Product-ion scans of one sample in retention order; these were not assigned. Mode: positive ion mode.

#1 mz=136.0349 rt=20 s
{76.9332, 1} | {78.9970, 2} | {80.9929, 2} | {91.0541, 1} | {94.9434, 1} | {97.0076, 11} | {99.0033, 16} | {104.0084, 4} | {111.0232, 2} | {113.0189, 35} | {117.9901, 1} | {119.0351, 1} | {120.0237, 2} | {122.0192, 100} | {126.9559, 1} | {136.0348, 28}

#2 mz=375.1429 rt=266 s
{77.0328, 2} | {175.0391, 11} | {195.0651, 100} | {207.0650, 24} | {375.1444, 9}

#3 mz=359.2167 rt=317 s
{145.0284, 1} | {177.0548, 2} | {194.0570, 1} | {209.0808, 100} | {320.1569, 1} | {335.2001, 1} | {341.2053, 3} | {359.2168, 24}

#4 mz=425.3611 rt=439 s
{56.9258, 2} | {90.9769, 2} | {97.9548, 2} | {111.9378, 2} | {121.1016, 3} | {123.0996, 2} | {207.0627, 9} | {281.1354, 27} | {309.1304, 8} | {327.1410, 5} | {365.1933, 100} | {369.1507, 3} | {383.2028, 3} | {425.3601, 43}

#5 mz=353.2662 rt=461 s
{55.0369, 7} | {57.0700, 8} | {67.0545, 10} | {69.0703, 8} | {80.9476, 16} | {81.0701, 10} | {90.9765, 12} | {95.0853, 12} | {109.1011, 9} | {116.9177, 8} | {126.9916, 7} | {329.3290, 7} | {336.2965, 20} | {353.2666, 100}

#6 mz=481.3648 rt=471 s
{71.0353, 13} | {102.9613, 14} | {279.8974, 14} | {355.2249, 100} | {481.3651, 77}

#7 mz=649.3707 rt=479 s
{52.9029, 4} | {136.0585, 5} | {147.9961, 5} | {161.9886, 6} | {231.1356, 100} | {271.3176, 5} | {276.1335, 22} | {467.7484, 6} | {467.8343, 6} | {649.3693, 18}

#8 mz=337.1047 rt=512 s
{64.9778, 63} | {83.0137, 4} | {126.0767, 4} | {135.0715, 4} | {200.9520, 11} | {332.1221, 4} | {337.1042, 100}

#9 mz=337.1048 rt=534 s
{50.9535, 3} | {64.9778, 55} | {200.9522, 10} | {225.8940, 5} | {337.1046, 100}

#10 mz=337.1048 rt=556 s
{64.9778, 59} | {145.8998, 5} | {200.9520, 11} | {337.1046, 100}

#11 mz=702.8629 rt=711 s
{90.9766, 48} | {158.9641, 57} | {226.9514, 100} | {294.9385, 5} | {362.9273, 16} | {430.9129, 2} | {507.4732, 1} | {613.7904, 1}

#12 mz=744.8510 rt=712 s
{64.9778, 46} | {90.9769, 3} | {146.8390, 3} | {200.9522, 100} | {336.9275, 25} | {404.9156, 8}

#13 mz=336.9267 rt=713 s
{64.9778, 100} | {90.9765, 2} | {200.9521, 16}

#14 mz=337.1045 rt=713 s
{64.9778, 100} | {90.9768, 3} | {193.9039, 1} | {200.9521, 15} | {308.8996, 1} | {337.1048, 24}

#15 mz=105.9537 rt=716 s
{60.9869, 5} | {63.9277, 1} | {64.9276, 69} | {78.9972, 14} | {97.0076, 100} | {99.0033, 11} | {100.9989, 1} | {105.9536, 1}

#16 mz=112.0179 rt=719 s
{59.9306, 1} | {70.9421, 100} | {79.9966, 1} | {88.0043, 4} | {88.9524, 72} | {89.0020, 71} | {97.0096, 2} | {98.0072, 36} | {106.9629, 21} | {107.0126, 2}

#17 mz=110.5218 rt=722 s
{72.9373, 4} | {77.9989, 16} | {87.0041, 100} | {88.0041, 18} | {90.9476, 5} | {96.0092, 5} | {97.0095, 7} | {108.9582, 3}

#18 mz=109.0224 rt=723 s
{51.9405, 2} | {67.9352, 100} | {68.9430, 3} | {70.9421, 3} | {72.9374, 7} | {74.9978, 2} | {77.0013, 12} | {85.9455, 5} | {86.0064, 91} | {87.0041, 2} | {88.9523, 3} | {90.9477, 6} | {95.0116, 10} | {103.9559, 3} | {106.9628, 2}

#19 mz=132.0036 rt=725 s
{62.9294, 31} | {72.9374, 100} | {73.0286, 5} | {88.0043, 39} | {89.0020, 12} | {90.9032, 18} | {90.9477, 71} | {97.0094, 20} | {98.0073, 9} | {99.0033, 22} | {100.0242, 2} | {108.9139, 3} | {108.9582, 22} | {113.9637, 69} | {115.9641, 5} | {117.9595, 2} | {121.9661, 26} | {122.0192, 43}

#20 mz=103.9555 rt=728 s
{58.0655, 1} | {60.9580, 1} | {60.9869, 5} | {62.9295, 30} | {78.9972, 13} | {97.0076, 100} | {99.0033, 7}

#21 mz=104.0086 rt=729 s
{58.0656, 3} | {60.9580, 1} | {60.9869, 5} | {62.9295, 37} | {78.9972, 14} | {97.0077, 100} | {99.0032, 7}

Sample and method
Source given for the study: environmental samples
Acquired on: Q Exactive
Study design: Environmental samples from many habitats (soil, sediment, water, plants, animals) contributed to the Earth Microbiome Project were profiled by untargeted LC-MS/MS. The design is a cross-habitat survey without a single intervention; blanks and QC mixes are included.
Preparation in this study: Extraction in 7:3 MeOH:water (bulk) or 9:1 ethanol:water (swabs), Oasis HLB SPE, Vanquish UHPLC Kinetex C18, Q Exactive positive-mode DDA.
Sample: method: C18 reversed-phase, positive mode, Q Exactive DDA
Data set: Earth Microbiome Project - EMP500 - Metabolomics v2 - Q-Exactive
